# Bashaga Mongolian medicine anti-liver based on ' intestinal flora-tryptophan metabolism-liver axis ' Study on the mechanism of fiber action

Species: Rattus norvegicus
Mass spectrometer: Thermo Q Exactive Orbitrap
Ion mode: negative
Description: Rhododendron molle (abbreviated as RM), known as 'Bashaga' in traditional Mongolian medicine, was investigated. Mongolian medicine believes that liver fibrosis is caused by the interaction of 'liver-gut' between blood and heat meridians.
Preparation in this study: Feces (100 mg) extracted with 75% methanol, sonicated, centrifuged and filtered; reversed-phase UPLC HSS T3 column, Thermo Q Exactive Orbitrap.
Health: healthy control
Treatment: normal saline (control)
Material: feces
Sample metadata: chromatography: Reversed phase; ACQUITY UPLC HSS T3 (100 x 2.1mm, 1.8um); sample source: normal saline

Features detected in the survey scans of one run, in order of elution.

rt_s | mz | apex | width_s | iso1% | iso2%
112 | 163.8965 | 9.9e4 | 32 | - | -
112 | 209.8334 | 6.8e4 | 26 | - | -
112 | 213.9162 | 6.4e4 | 28 | - | -
112 | 421.0083 | 5.2e4 | 24 | - | -
112 | 259.8354 | 5.1e4 | 28 | - | -
112 | 182.9186 | 5.0e4 | 24 | - | -
112 | 384.0786 | 4.8e4 | 24 | - | -
112 | 463.9898 | 3.1e4 | 17 | - | -
112 | 245.9034 | 3.0e4 | 24 | - | -
112 | 286.8967 | 2.9e4 | 22 | - | -
112 | 326.8465 | 2.9e4 | 22 | - | -
112 | 305.8608 | 2.7e4 | 19 | - | -
112 | 170.9408 | 2.6e4 | 24 | - | -
112 | 233.8432 | 2.5e4 | 22 | - | -
112 | 263.8768 | 2.4e4 | 24 | - | -
112 | 251.8223 | 2.2e4 | 19 | - | -
112 | 215.8800 | 2.1e4 | 19 | - | -
112 | 256.8464 | 2.0e4 | 15 | - | -
112 | 154.8678 | 1.7e4 | 19 | - | -
114 | 224.9085 | 1.1e5 | 28 | - | -
114 | 206.8604 | 7.8e4 | 22 | - | -
114 | 163.8460 | 6.6e4 | 24 | - | -
114 | 217.8654 | 6.5e4 | 26 | - | -
114 | 233.8558 | 5.6e4 | 30 | - | -
114 | 148.9178 | 5.2e4 | 32 | - | -
114 | 583.0608 | 4.4e4 | 11 | - | -
114 | 156.8939 | 4.0e4 | 43 | - | -
114 | 126.0185 | 3.6e4 | 22 | - | -
114 | 158.9380 | 3.2e4 | 22 | - | -
114 | 161.9248 | 3.1e4 | 19 | - | -
114 | 218.8530 | 2.6e4 | 41 | - | -
114 | 244.8846 | 2.6e4 | 15 | - | -
114 | 290.8541 | 2.3e4 | 24 | - | -
114 | 180.9308 | 2.2e4 | 13 | - | -
114 | 227.8942 | 2.2e4 | 19 | - | -
114 | 378.7785 | 2.1e4 | 22 | - | -
114 | 337.8767 | 2.0e4 | 17 | - | -
114 | 262.8513 | 1.9e4 | 17 | - | -
114 | 169.8939 | 1.9e4 | 13 | - | -
114 | 250.8583 | 1.8e4 | 17 | - | -
114 | 116.9612 | 1.8e4 | 19 | - | -
114 | 212.8843 | 1.7e4 | 13 | - | -
117 | 251.8459 | 3.5e5 | 28 | - | -
117 | 122.8930 | 3.5e5 | 48 | - | -
117 | 176.8362 | 2.8e5 | 30 | - | -
117 | 178.8333 | 2.5e5 | 30 | - | -
117 | 216.8533 | 2.4e5 | 48 | - | -
117 | 207.8363 | 2.4e5 | 26 | - | -
117 | 205.8392 | 2.3e5 | 26 | - | -
117 | 276.8679 | 2.0e5 | 26 | - | -
117 | 125.8721 | 1.8e5 | 30 | - | -
117 | 201.8015 | 1.4e5 | 30 | - | -
117 | 157.8621 | 1.3e5 | 30 | - | -
117 | 124.8901 | 1.2e5 | 30 | - | -
117 | 245.9709 | 1.2e5 | 17 | - | -
117 | 270.9106 | 1.2e5 | 13 | - | -
117 | 127.8691 | 1.1e5 | 30 | - | -
117 | 234.8557 | 1.0e5 | 24 | - | -
117 | 203.8554 | 8.8e4 | 26 | - | -
117 | 272.9079 | 8.7e4 | 15 | - | -
117 | 196.8846 | 8.7e4 | 37 | - | -
117 | 180.8303 | 8.5e4 | 28 | - | -
117 | 314.9687 | 7.4e4 | 22 | - | -
117 | 253.8429 | 7.1e4 | 35 | - | -
117 | 319.9337 | 7.1e4 | 22 | - | -
117 | 179.8411 | 7.1e4 | 26 | - | -
117 | 278.8650 | 6.9e4 | 22 | - | -
117 | 193.8150 | 6.9e4 | 28 | - | -
117 | 123.9009 | 6.3e4 | 30 | - | -
117 | 324.8462 | 6.3e4 | 26 | - | -
117 | 297.9297 | 5.9e4 | 15 | - | -
117 | 217.8537 | 5.7e4 | 43 | - | -
117 | 214.8921 | 5.4e4 | 24 | - | -
117 | 241.9113 | 5.2e4 | 24 | - | -
117 | 187.8500 | 5.2e4 | 43 | - | -
117 | 324.9489 | 3.8e4 | 13 | - | -
117 | 142.8749 | 3.7e4 | 19 | - | -
117 | 229.0466 | 3.3e4 | 24 | - | -
117 | 244.9628 | 3.1e4 | 11 | - | -
117 | 165.8936 | 3.0e4 | 41 | - | -
117 | 303.8869 | 2.8e4 | 22 | - | -
117 | 214.8589 | 2.8e4 | 41 | - | -
117 | 189.8700 | 2.4e4 | 19 | - | -
117 | 144.8720 | 2.3e4 | 22 | - | -
117 | 303.0050 | 2.2e4 | 13 | - | -
117 | 181.8381 | 1.9e4 | 22 | - | -
119 | 190.9278 | 3.2e5 | 52 | - | -
119 | 217.0826 | 2.7e5 | 13 | - | -
119 | 146.9649 | 2.2e5 | 32 | - | -
119 | 191.9456 | 1.5e5 | 41 | - | -
119 | 225.9263 | 1.3e5 | 28 | - | -
119 | 232.8585 | 1.1e5 | 26 | - | -
119 | 259.8777 | 1.1e5 | 24 | - | -
119 | 112.9844 | 7.9e4 | 13 | - | -
119 | 113.9250 | 5.4e4 | 62 | - | -
119 | 290.9685 | 5.1e4 | 13 | - | -
119 | 321.9302 | 4.4e4 | 17 | - | -
119 | 180.9182 | 4.2e4 | 24 | - | -
119 | 215.9962 | 4.1e4 | 9 | - | -
119 | 317.0080 | 3.7e4 | 9 | - | -
119 | 288.9529 | 3.1e4 | 17 | - | -
119 | 304.9841 | 3.1e4 | 9 | - | -
119 | 185.9256 | 3.1e4 | 15 | - | -
119 | 158.8922 | 2.8e4 | 39 | - | -
119 | 333.9316 | 2.6e4 | 11 | - | -
119 | 120.8977 | 2.4e4 | 22 | - | -
119 | 280.9926 | 2.4e4 | 11 | - | -
119 | 341.8365 | 2.3e4 | 19 | - | -
119 | 366.1044 | 2.2e4 | 9 | - | -
119 | 198.9936 | 2.1e4 | 11 | - | -
121 | 322.1145 | 2.5e5 | 24 | 12 | -
121 | 103.9190 | 2.3e5 | 48 | - | -
121 | 262.0022 | 1.8e5 | 13 | - | -
121 | 240.9019 | 1.2e5 | 28 | - | -
121 | 163.9279 | 1.1e5 | 50 | - | -
121 | 172.0608 | 1.0e5 | 24 | - | -
121 | 204.8633 | 8.8e4 | 30 | - | -
121 | 278.9922 | 7.5e4 | 13 | - | -
121 | 260.9942 | 7.3e4 | 11 | - | -
121 | 189.8655 | 6.0e4 | 43 | - | -
121 | 337.9944 | 5.3e4 | 15 | - | -
121 | 297.9826 | 5.1e4 | 11 | - | -
121 | 213.8828 | 4.4e4 | 43 | - | -
121 | 149.9122 | 4.3e4 | 45 | - | -
121 | 264.0026 | 3.7e4 | 11 | - | -
121 | 315.9219 | 3.2e4 | 11 | - | -
121 | 277.9844 | 2.7e4 | 11 | - | -
121 | 316.7787 | 2.7e4 | 22 | - | -
121 | 378.9296 | 2.6e4 | 11 | - | -
121 | 218.0119 | 2.0e4 | 11 | - | -
123 | 350.1095 | 2.3e5 | 19 | 27 | -
123 | 244.0462 | 1.3e5 | 17 | - | -
123 | 317.9369 | 1.2e5 | 28 | - | -
123 | 344.9558 | 5.4e4 | 22 | - | -
123 | 182.0452 | 4.6e4 | 15 | - | -
123 | 152.8933 | 2.1e4 | 24 | - | -
125 | 711.2201 | 1.3e5 | 19 | 31 | -
125 | 261.9294 | 1.0e5 | 13 | - | -
125 | 271.8765 | 7.2e4 | 11 | - | -
125 | 289.9369 | 6.2e4 | 13 | - | -
125 | 228.9673 | 5.9e4 | 21 | - | -
125 | 229.9917 | 4.8e4 | 9 | - | -
125 | 344.8649 | 3.5e4 | 28 | - | -
125 | 333.1308 | 3.3e4 | 13 | - | -
125 | 263.9297 | 2.0e4 | 9 | - | -
127 | 665.2148 | 4.2e5 | 13 | 26 | 7
127 | 101.0232 | 3.8e5 | 11 | - | -
127 | 236.0233 | 3.3e5 | 11 | - | -
127 | 188.0017 | 2.5e5 | 11 | - | -
127 | 519.1568 | 2.4e5 | 11 | 24 | -
127 | 233.9723 | 2.4e5 | 8 | - | -
127 | 244.9392 | 2.2e5 | 13 | - | -
127 | 536.1472 | 2.1e5 | 13 | 25 | -
127 | 204.0873 | 1.9e5 | 11 | - | -
127 | 473.1516 | 1.9e5 | 13 | 19 | -
127 | 827.2673 | 1.8e5 | 13 | 39 | -
127 | 184.0721 | 1.6e5 | 11 | - | -
127 | 140.0819 | 1.6e5 | 8 | - | -
127 | 476.1260 | 1.5e5 | 11 | - | -
127 | 200.9491 | 1.5e5 | 13 | - | -
127 | 459.1359 | 1.4e5 | 11 | 20 | -
127 | 728.2104 | 1.4e5 | 13 | 33 | -
127 | 208.0281 | 1.3e5 | 11 | - | -
127 | 242.0782 | 1.3e5 | 11 | - | -
127 | 187.1082 | 1.3e5 | 11 | - | -
127 | 209.0121 | 1.2e5 | 11 | - | -
127 | 314.0555 | 1.2e5 | 8 | - | -
127 | 269.8794 | 1.2e5 | 13 | - | -
127 | 231.0984 | 1.2e5 | 11 | - | -
127 | 228.0988 | 1.2e5 | 11 | - | -
127 | 217.1190 | 1.1e5 | 8 | - | -
127 | 458.0615 | 1.1e5 | 13 | - | -
127 | 603.1782 | 1.1e5 | 17 | 28 | -
127 | 197.0423 | 1.1e5 | 8 | - | -
127 | 499.0399 | 1.1e5 | 13 | - | -
127 | 224.0232 | 1.1e5 | 11 | - | -
127 | 306.1131 | 1.0e5 | 6 | - | -
127 | 198.0879 | 1.0e5 | 11 | - | -
127 | 158.0450 | 9.9e4 | 11 | - | -
127 | 174.0765 | 9.4e4 | 13 | - | -
127 | 413.1304 | 9.1e4 | 11 | - | -
127 | 311.0987 | 8.5e4 | 15 | - | -
127 | 222.9916 | 8.3e4 | 11 | - | -
127 | 266.0707 | 8.2e4 | 11 | - | -
127 | 116.0342 | 7.8e4 | 11 | - | -
127 | 355.1251 | 7.7e4 | 11 | - | -
127 | 163.0062 | 7.2e4 | 9 | - | -
127 | 285.9425 | 6.6e4 | 13 | - | -
127 | 783.1501 | 6.5e4 | 13 | - | -
127 | 591.0870 | 6.5e4 | 11 | - | -
127 | 250.0391 | 6.5e4 | 13 | - | -
127 | 460.2053 | 6.4e4 | 8 | - | -
127 | 166.9954 | 6.4e4 | 13 | - | -
127 | 125.0233 | 6.4e4 | 15 | - | -
127 | 218.1030 | 6.3e4 | 13 | - | -
127 | 163.0603 | 6.2e4 | 26 | - | -
127 | 649.1834 | 6.2e4 | 9 | - | -
127 | 252.9466 | 6.2e4 | 8 | - | -
127 | 261.9418 | 6.1e4 | 13 | - | -
127 | 401.1310 | 5.7e4 | 13 | - | -
127 | 643.1720 | 5.6e4 | 13 | - | -
127 | 281.0881 | 5.6e4 | 15 | - | -
127 | 873.2719 | 5.0e4 | 8 | - | -
127 | 371.1201 | 5.0e4 | 8 | - | -
127 | 172.9537 | 4.9e4 | 11 | - | -
127 | 234.0075 | 4.8e4 | 17 | - | -
127 | 701.1912 | 4.5e4 | 13 | - | -
127 | 278.1246 | 4.5e4 | 15 | - | -
127 | 273.1093 | 4.3e4 | 11 | - | -
127 | 337.0713 | 4.2e4 | 8 | - | -
127 | 215.1147 | 4.2e4 | 8 | - | -
127 | 283.9982 | 4.2e4 | 6 | - | -
127 | 315.8619 | 4.1e4 | 13 | - | -
127 | 325.1144 | 4.1e4 | 13 | - | -
127 | 234.9099 | 4.0e4 | 11 | - | -
127 | 361.1257 | 3.9e4 | 13 | - | -
127 | 318.1306 | 3.9e4 | 11 | - | -
127 | 517.1774 | 3.9e4 | 13 | - | -
127 | 323.0990 | 3.8e4 | 19 | - | -
127 | 388.1098 | 3.7e4 | 13 | - | -
127 | 274.1047 | 3.6e4 | 13 | - | -
127 | 245.9569 | 3.6e4 | 9 | - | -
127 | 353.1094 | 3.2e4 | 8 | - | -
127 | 219.0507 | 3.1e4 | 17 | - | -
127 | 317.0995 | 3.0e4 | 11 | - | -
127 | 299.1364 | 2.9e4 | 6 | - | -
127 | 303.1203 | 2.9e4 | 15 | - | -
127 | 718.1256 | 2.8e4 | 15 | - | -
127 | 158.0814 | 2.8e4 | 13 | - | -
127 | 173.0924 | 2.7e4 | 15 | - | -
127 | 260.1143 | 2.4e4 | 11 | - | -
127 | 390.8700 | 2.2e4 | 26 | - | -
127 | 753.1387 | 2.1e4 | 15 | - | -
129 | 245.0779 | 3.7e5 | 8 | 10 | -
129 | 243.9679 | 3.4e5 | 6 | - | -
129 | 171.9461 | 2.0e5 | 9 | - | -
129 | 305.1356 | 2.0e5 | 11 | - | -
129 | 187.0718 | 1.6e5 | 8 | - | -
129 | 288.1203 | 1.6e5 | 17 | - | -
129 | 309.0401 | 1.3e5 | 11 | - | -
129 | 149.0445 | 1.2e5 | 8 | - | -
129 | 262.1297 | 1.1e5 | 13 | - | -
129 | 153.0296 | 1.1e5 | 11 | - | -
129 | 563.1829 | 9.8e4 | 11 | - | -
129 | 188.9485 | 8.9e4 | 13 | - | -
129 | 462.1106 | 8.6e4 | 11 | - | -
129 | 721.2045 | 7.9e4 | 13 | 28 | -
129 | 385.0383 | 7.2e4 | 11 | - | -
129 | 291.0838 | 7.0e4 | 8 | - | -
129 | 175.0604 | 6.8e4 | 21 | - | -
129 | 357.0500 | 6.3e4 | 15 | - | -
129 | 172.0971 | 6.1e4 | 13 | - | -
129 | 218.9820 | 5.9e4 | 9 | - | -
129 | 229.9521 | 5.5e4 | 6 | - | -
129 | 509.1283 | 5.5e4 | 15 | - | -
129 | 215.0670 | 4.9e4 | 11 | - | -
129 | 263.0343 | 4.7e4 | 13 | - | -
129 | 211.0278 | 4.0e4 | 9 | - | -
129 | 250.0026 | 3.7e4 | 19 | - | -
129 | 388.0458 | 3.6e4 | 13 | - | -
129 | 319.1148 | 3.5e4 | 15 | - | -
129 | 293.0883 | 3.3e4 | 13 | - | -
129 | 280.0132 | 3.3e4 | 11 | - | -
129 | 241.0024 | 2.9e4 | 11 | - | -
132 | 615.1778 | 6.7e4 | 11 | - | -
132 | 989.3196 | 5.6e4 | 17 | 40 | -
132 | 213.8886 | 5.3e4 | 15 | - | -
132 | 233.9467 | 5.1e4 | 11 | - | -
132 | 366.1045 | 4.0e4 | 11 | - | -
132 | 116.9318 | 3.4e4 | 34 | - | -
132 | 294.0846 | 3.3e4 | 13 | - | -
132 | 210.0880 | 3.0e4 | 9 | - | -
134 | 148.0428 | 2.1e5 | 9 | - | -
134 | 280.1039 | 1.5e5 | 11 | - | -
134 | 293.9743 | 1.4e5 | 9 | - | -
134 | 205.0283 | 1.3e5 | 9 | - | -
134 | 334.0352 | 7.2e4 | 13 | - | -
134 | 132.8991 | 5.1e4 | 54 | - | -
134 | 164.8946 | 2.6e4 | 39 | - | -
136 | 275.1251 | 3.3e5 | 13 | 11 | -
136 | 273.9662 | 1.4e5 | 11 | - | -
136 | 145.9298 | 1.0e5 | 67 | - | -
136 | 206.0124 | 8.7e4 | 15 | - | -
136 | 175.0716 | 6.1e4 | 9 | - | -
136 | 233.9527 | 6.0e4 | 9 | - | -
136 | 292.9665 | 5.5e4 | 9 | - | -
136 | 296.0890 | 5.0e4 | 13 | - | -
136 | 143.0452 | 4.7e4 | 9 | - | -
136 | 295.9394 | 4.4e4 | 17 | - | -
136 | 310.9646 | 4.0e4 | 11 | - | -
136 | 329.9548 | 3.4e4 | 9 | - | -
136 | 278.0018 | 3.1e4 | 9 | - | -
138 | 137.0346 | 3.7e5 | 13 | - | -
138 | 161.9127 | 3.6e5 | 15 | - | -
138 | 221.9497 | 3.4e5 | 9 | - | -
138 | 282.8664 | 2.1e5 | 9 | - | -
138 | 284.8635 | 1.8e5 | 9 | - | -
138 | 240.9238 | 1.6e5 | 9 | - | -
138 | 116.9199 | 1.3e5 | 58 | - | -
138 | 284.9578 | 1.0e5 | 9 | - | -
138 | 267.9551 | 1.0e5 | 9 | - | -
138 | 303.9359 | 7.9e4 | 9 | - | -
138 | 292.8955 | 7.1e4 | 9 | - | -
138 | 312.9530 | 7.1e4 | 9 | - | -
138 | 185.0561 | 7.1e4 | 32 | - | -
138 | 362.8757 | 6.8e4 | 56 | - | -
138 | 309.8856 | 6.6e4 | 9 | - | -
138 | 104.9267 | 6.3e4 | 43 | - | -
138 | 251.9825 | 5.9e4 | 9 | - | -
138 | 199.8505 | 5.9e4 | 45 | - | -
138 | 217.8605 | 5.8e4 | 11 | - | -
138 | 220.8341 | 5.5e4 | 9 | - | -
138 | 236.9607 | 5.2e4 | 9 | - | -
138 | 242.9209 | 5.2e4 | 9 | - | -
138 | 231.8946 | 5.0e4 | 41 | - | -
138 | 284.9455 | 4.9e4 | 9 | - | -
138 | 137.8908 | 4.5e4 | 41 | - | -
138 | 223.9649 | 4.4e4 | 9 | - | -
138 | 160.8918 | 4.3e4 | 43 | - | -
138 | 162.9129 | 3.3e4 | 41 | - | -
138 | 183.9126 | 3.2e4 | 43 | - | -
138 | 207.8318 | 3.1e4 | 11 | - | -
138 | 246.8640 | 3.1e4 | 9 | - | -
138 | 201.9055 | 2.9e4 | 11 | - | -
138 | 187.9043 | 2.9e4 | 41 | - | -
138 | 331.9161 | 2.8e4 | 9 | - | -
138 | 197.8892 | 2.5e4 | 11 | - | -
138 | 162.9326 | 2.4e4 | 11 | - | -
138 | 188.9324 | 2.0e4 | 9 | - | -
140 | 251.8459 | 3.4e5 | 9 | - | -
140 | 226.8237 | 2.5e5 | 11 | - | -
140 | 144.9224 | 2.5e5 | 105 | - | -
140 | 176.8361 | 2.4e5 | 13 | - | -
140 | 178.8332 | 2.2e5 | 13 | - | -
140 | 207.8363 | 2.1e5 | 7 | - | -
140 | 252.9162 | 1.8e5 | 17 | - | -
140 | 209.9486 | 1.7e5 | 11 | - | -
140 | 307.8561 | 1.7e5 | 17 | - | -
140 | 261.8510 | 1.7e5 | 15 | - | -
140 | 224.9210 | 1.2e5 | 15 | - | -
140 | 352.8539 | 1.2e5 | 15 | - | -
140 | 225.9263 | 1.1e5 | 9 | - | -
140 | 247.8922 | 1.0e5 | 9 | - | -
140 | 146.9225 | 9.9e4 | 50 | - | -
140 | 234.8556 | 8.9e4 | 7 | - | -
140 | 203.8553 | 7.1e4 | 9 | - | -
140 | 159.8592 | 6.9e4 | 43 | - | -
140 | 218.8761 | 6.9e4 | 11 | - | -
140 | 162.8926 | 6.6e4 | 48 | - | -
140 | 206.8603 | 6.4e4 | 9 | - | -
140 | 188.8577 | 5.9e4 | 13 | - | -
140 | 217.8654 | 5.9e4 | 7 | - | -
140 | 225.8969 | 5.8e4 | 9 | - | -
140 | 278.8412 | 5.5e4 | 13 | - | -
140 | 241.9113 | 5.3e4 | 9 | - | -
140 | 309.8564 | 5.2e4 | 11 | - | -
140 | 205.8524 | 5.0e4 | 7 | - | -
140 | 177.8440 | 4.6e4 | 9 | - | -
140 | 159.8930 | 4.5e4 | 49 | - | -
140 | 117.9179 | 4.3e4 | 43 | - | -
140 | 200.8581 | 4.0e4 | 9 | - | -
140 | 145.9226 | 3.7e4 | 41 | - | -
140 | 326.8464 | 3.7e4 | 11 | - | -
140 | 280.8686 | 3.5e4 | 43 | - | -
140 | 180.9182 | 3.2e4 | 11 | - | -
140 | 173.8705 | 3.0e4 | 41 | - | -
140 | 274.1200 | 2.8e4 | 11 | - | -
140 | 290.8537 | 2.6e4 | 9 | - | -
140 | 170.8833 | 2.6e4 | 9 | - | -
140 | 233.8431 | 2.3e4 | 9 | - | -
140 | 348.8591 | 2.3e4 | 11 | - | -
142 | 233.9305 | 4.6e4 | 13 | - | -
145 | 563.1843 | 1.6e5 | 11 | - | -
145 | 246.9550 | 1.0e5 | 11 | - | -
145 | 843.2608 | 9.3e4 | 8 | - | -
145 | 247.0282 | 6.6e4 | 32 | - | -
145 | 226.0830 | 6.4e4 | 19 | - | -
145 | 112.9981 | 5.3e4 | 86 | - | -
147 | 399.1146 | 3.9e5 | 10 | - | -
147 | 361.1257 | 3.6e5 | 8 | - | -
147 | 326.0916 | 3.5e5 | 10 | - | -
147 | 257.9711 | 3.3e5 | 6 | - | -
147 | 129.0182 | 3.0e5 | 15 | - | -
147 | 301.1043 | 2.4e5 | 15 | - | -
147 | 545.1728 | 2.4e5 | 13 | - | -
147 | 390.0138 | 2.3e5 | 8 | - | -
147 | 350.1099 | 2.2e5 | 10 | - | -
147 | 232.0825 | 2.1e5 | 19 | - | -
147 | 473.1516 | 1.9e5 | 13 | - | -
147 | 591.1783 | 1.9e5 | 13 | - | -
147 | 635.2040 | 1.8e5 | 15 | 29 | -
147 | 108.0191 | 1.8e5 | 6 | - | -
147 | 665.2150 | 1.7e5 | 10 | - | -
147 | 347.1098 | 1.7e5 | 8 | - | -
147 | 681.2097 | 1.6e5 | 8 | - | -
147 | 100.9324 | 1.5e5 | 120 | - | -
147 | 358.1624 | 1.5e5 | 8 | - | -
147 | 335.0919 | 1.5e5 | 12 | - | -
147 | 608.1683 | 1.4e5 | 10 | - | -
147 | 603.1777 | 1.4e5 | 10 | - | -
